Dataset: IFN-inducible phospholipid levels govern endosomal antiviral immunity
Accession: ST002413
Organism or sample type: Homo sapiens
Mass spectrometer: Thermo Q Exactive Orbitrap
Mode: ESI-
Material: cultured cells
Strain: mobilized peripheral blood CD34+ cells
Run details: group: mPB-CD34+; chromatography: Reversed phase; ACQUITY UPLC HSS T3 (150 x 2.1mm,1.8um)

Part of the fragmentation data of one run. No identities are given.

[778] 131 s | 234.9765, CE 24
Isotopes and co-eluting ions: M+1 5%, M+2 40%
- 59.013=1000
- 191.984=83
- 207.952=48
- 208.950=30
- 234.976=23

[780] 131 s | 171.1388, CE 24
- 52.079=81
- 68.053=83
- 89.023=136
- 108.080=96
- 115.025=103
- 127.112=333
- 153.092=154
- 171.138=1000

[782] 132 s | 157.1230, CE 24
- 50.981=23
- 52.981=22
- 54.934=24
- 59.013=245
- 78.958=44
- 83.049=31
- 96.968=65
- 97.065=31
- 99.925=65
- 100.932=73
- 113.096=61
- 113.925=65
- 114.933=31
- 114.948=51
- 115.920=255
- 116.927=92
- 155.107=41
- 157.123=1000

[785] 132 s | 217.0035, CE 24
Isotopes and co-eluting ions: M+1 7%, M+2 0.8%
- 59.013=1000
- 60.016=26
- 78.958=42
- 96.968=99
- 132.982=22
- 174.992=514
- 198.917=22
- 199.851=31
- 215.010=20
- 217.003=562

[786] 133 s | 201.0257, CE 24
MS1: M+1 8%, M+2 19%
- 59.013=1000
- 78.958=38
- 99.924=49
- 116.928=100
- 136.976=34
- 155.903=66
- 157.035=117
- 158.039=38
- 158.893=58
- 159.893=106
- 199.134=143
- 199.171=274
- 201.026=305

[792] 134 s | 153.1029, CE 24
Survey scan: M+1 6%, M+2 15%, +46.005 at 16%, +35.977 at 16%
- 51.911=193
- 59.013=433
- 65.997=580
- 67.029=270
- 76.982=280
- 81.045=739
- 95.060=1000
- 96.968=221
- 118.899=455
- 120.896=558
- 128.079=225
- 133.076=506
- 136.016=242
- 153.103=820

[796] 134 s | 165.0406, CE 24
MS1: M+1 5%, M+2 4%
- 59.012=41
- 67.029=22
- 74.989=45
- 78.958=27
- 79.029=23
- 81.065=21
- 82.040=28
- 90.923=44
- 96.968=146
- 105.045=31
- 106.040=20
- 117.946=25
- 118.923=66
- 119.962=24
- 120.055=29
- 121.028=46
- 133.088=20
- 133.942=26
- 138.055=38
- 148.077=31
- 149.009=1000
- 150.009=106
- 162.893=75
- 162.931=47
- 165.040=307

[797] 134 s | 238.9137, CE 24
- 59.013=1000
- 60.016=74
- 61.987=23
- 78.958=34
- 116.928=132
- 134.010=23
- 142.925=41
- 156.038=26
- 162.892=27
- 184.084=29
- 194.905=151
- 209.949=53
- 238.914=48

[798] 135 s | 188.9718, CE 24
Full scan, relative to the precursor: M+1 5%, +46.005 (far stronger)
- 59.013=530
- 143.019=203
- 156.894=172
- 159.015=732
- 160.976=1000
- 161.894=284
- 187.097=245
- 188.971=261

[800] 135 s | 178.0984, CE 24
- 59.013=1000
- 71.013=29
- 72.063=21
- 78.958=83
- 89.924=102
- 90.923=49
- 90.932=101
- 91.920=94
- 91.930=27
- 92.928=108
- 96.969=276
- 100.119=21
- 106.927=28
- 107.926=27
- 108.923=30
- 120.056=61
- 165.880=27
- 178.098=206

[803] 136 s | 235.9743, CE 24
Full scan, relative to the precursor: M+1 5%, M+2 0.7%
- 59.013=1000
- 60.016=22
- 191.984=81
- 207.952=34
- 208.950=24
- 235.974=40

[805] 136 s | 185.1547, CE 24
- 59.012=110
- 67.029=96
- 115.920=116
- 119.035=90
- 156.894=131
- 159.015=171
- 185.154=1000

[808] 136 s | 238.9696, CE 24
- 59.013=1000
- 60.016=53
- 61.017=37
- 96.886=25
- 116.928=117
- 142.924=66
- 194.906=146
- 209.949=50
- 237.188=35

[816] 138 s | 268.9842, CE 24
- 59.012=587
- 88.880=126
- 118.992=605
- 150.878=150
- 237.872=166
- 267.234=267
- 268.984=1000

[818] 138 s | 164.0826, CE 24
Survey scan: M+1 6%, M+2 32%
- 59.012=83
- 65.013=42
- 78.958=48
- 90.922=93
- 91.930=61
- 96.968=288
- 105.044=105
- 106.040=100
- 115.920=92
- 116.928=63
- 118.923=196
- 119.962=46
- 120.056=62
- 121.028=67
- 135.045=39
- 138.055=90
- 142.924=106
- 149.009=1000
- 151.952=45
- 164.083=118

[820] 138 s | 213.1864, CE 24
- 59.012=144
- 60.026=47
- 78.958=526
- 168.920=267
- 169.917=152
- 179.859=137
- 180.859=395
- 182.858=92
- 213.186=1000

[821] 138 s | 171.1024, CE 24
- 57.033=72
- 58.981=64
- 59.012=92
- 89.023=126
- 106.863=67
- 127.075=93
- 127.112=206
- 169.085=93
- 171.102=1000

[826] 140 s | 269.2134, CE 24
- 59.013=715
- 64.948=172
- 73.909=136
- 118.991=346
- 171.020=163
- 267.235=199
- 269.213=1000

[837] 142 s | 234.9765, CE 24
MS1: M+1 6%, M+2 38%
- 59.013=1000
- 191.984=91
- 207.952=46
- 208.950=26
- 234.976=26

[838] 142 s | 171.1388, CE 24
- 56.940=83
- 59.012=95
- 64.005=73
- 65.013=89
- 78.957=104
- 83.024=96
- 89.023=204
- 127.112=364
- 153.092=91
- 168.990=107
- 169.086=89
- 171.139=1000

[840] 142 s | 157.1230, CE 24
- 57.033=50
- 59.013=194
- 78.958=51
- 97.065=38
- 99.925=58
- 100.932=74
- 113.096=77
- 113.925=63
- 114.933=55
- 114.948=73
- 115.920=276
- 116.927=134
- 130.041=40
- 139.076=51
- 157.123=1000

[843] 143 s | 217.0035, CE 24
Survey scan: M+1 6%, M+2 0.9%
- 59.013=1000
- 78.958=43
- 96.968=63
- 174.992=529
- 175.995=26
- 199.850=38
- 215.009=26
- 217.003=553

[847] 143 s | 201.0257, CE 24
- 59.013=1000
- 78.958=70
- 116.927=97
- 155.903=48
- 157.035=110
- 158.893=39
- 159.014=33
- 159.893=100
- 199.133=86
- 199.170=270
- 201.025=266

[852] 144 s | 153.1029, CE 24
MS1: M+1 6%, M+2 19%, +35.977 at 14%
- 59.013=713
- 62.049=298
- 65.997=646
- 67.905=263
- 81.044=675
- 82.039=309
- 95.060=1000
- 100.959=241
- 118.899=609
- 120.896=358
- 151.087=518
- 153.103=541

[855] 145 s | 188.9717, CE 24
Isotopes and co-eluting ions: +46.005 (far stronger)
- 59.012=449
- 78.958=239
- 99.001=126
- 105.045=259
- 149.072=169
- 159.014=527
- 160.976=1000
- 161.013=208
- 163.087=156
- 187.134=156
- 188.972=158

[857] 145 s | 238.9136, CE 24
- 59.013=1000
- 60.016=80
- 61.017=23
- 116.927=114
- 117.927=23
- 142.924=24
- 175.798=27
- 192.986=32
- 194.906=136
- 195.906=28
- 209.948=55
- 214.935=25
- 236.970=25
- 238.913=40

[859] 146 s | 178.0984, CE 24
- 59.013=1000
- 60.016=20
- 71.013=27
- 78.958=70
- 89.924=80
- 90.922=63
- 90.932=109
- 91.920=97
- 91.930=26
- 92.928=96
- 96.968=248
- 120.056=90
- 130.963=22
- 131.013=20
- 137.023=27
- 151.075=21
- 153.925=23
- 174.955=22
- 178.098=235

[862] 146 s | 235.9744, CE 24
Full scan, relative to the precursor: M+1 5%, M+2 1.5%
- 59.013=1000
- 191.984=89
- 207.952=30
- 208.950=23
- 235.974=37

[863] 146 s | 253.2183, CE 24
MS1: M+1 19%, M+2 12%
- 80.717=105
- 109.599=103
- 109.636=108
- 184.152=101
- 253.218=1000

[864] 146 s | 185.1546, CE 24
- 58.028=99
- 59.012=170
- 126.066=88
- 141.128=130
- 153.837=87
- 159.015=160
- 185.154=1000

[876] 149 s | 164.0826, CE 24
- 56.051=150
- 59.012=425
- 78.958=327
- 83.024=206
- 90.922=526
- 91.930=203
- 92.024=193
- 96.968=1000
- 97.134=174
- 105.045=266
- 106.040=496
- 115.920=494
- 117.928=314
- 118.923=812
- 119.962=181
- 121.028=502
- 121.955=173
- 138.055=585
- 142.925=367
- 149.009=692
- 161.893=371
- 164.082=680

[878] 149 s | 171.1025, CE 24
- 58.028=88
- 83.024=83
- 89.023=138
- 111.019=87
- 127.075=89
- 127.112=206
- 142.821=80
- 153.091=85
- 169.086=85
- 171.102=1000

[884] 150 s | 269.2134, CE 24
- 59.012=664
- 70.045=118
- 75.891=149
- 112.917=139
- 210.092=210
- 267.232=216
- 269.214=1000

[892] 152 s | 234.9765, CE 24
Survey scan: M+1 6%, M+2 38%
- 59.013=1000
- 191.984=91
- 207.953=45
- 208.951=21
- 234.977=23

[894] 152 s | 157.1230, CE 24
- 57.033=26
- 58.066=29
- 59.013=206
- 96.968=54
- 98.023=28
- 98.938=39
- 99.925=77
- 100.932=64
- 113.096=92
- 114.933=52
- 114.947=31
- 115.920=315
- 116.927=116
- 121.105=26
- 130.040=91
- 139.075=29
- 157.123=1000

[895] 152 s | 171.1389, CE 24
- 57.033=68
- 59.012=78
- 71.049=92
- 75.955=64
- 78.958=88
- 83.024=116
- 88.108=63
- 89.023=178
- 105.897=84
- 125.096=76
- 127.112=252
- 171.139=1000

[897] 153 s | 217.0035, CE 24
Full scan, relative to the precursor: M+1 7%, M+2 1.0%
- 59.013=1000
- 78.958=31
- 96.968=78
- 174.992=578
- 199.851=27
- 217.003=582

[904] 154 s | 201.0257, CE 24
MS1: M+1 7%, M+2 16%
- 59.013=1000
- 99.925=54
- 103.134=32
- 116.927=109
- 155.902=66
- 156.895=41
- 157.035=113
- 158.893=55
- 159.013=36
- 159.893=84
- 199.134=97
- 199.170=320
- 201.025=319

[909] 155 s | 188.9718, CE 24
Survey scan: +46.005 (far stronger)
- 52.950=110
- 59.012=357
- 101.857=126
- 105.045=192
- 143.020=136
- 143.898=194
- 159.014=340
- 159.893=182
- 160.017=156
- 160.892=196
- 160.977=1000
- 163.087=132
- 187.011=171
- 188.972=217

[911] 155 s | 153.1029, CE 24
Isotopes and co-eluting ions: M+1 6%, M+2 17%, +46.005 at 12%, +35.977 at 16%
- 55.913=197
- 59.012=818
- 65.997=630
- 67.029=326
- 81.045=729
- 82.029=257
- 95.023=256
- 95.060=1000
- 110.984=224
- 118.899=383
- 120.896=354
- 131.017=263
- 133.076=265
- 151.040=237
- 153.103=357
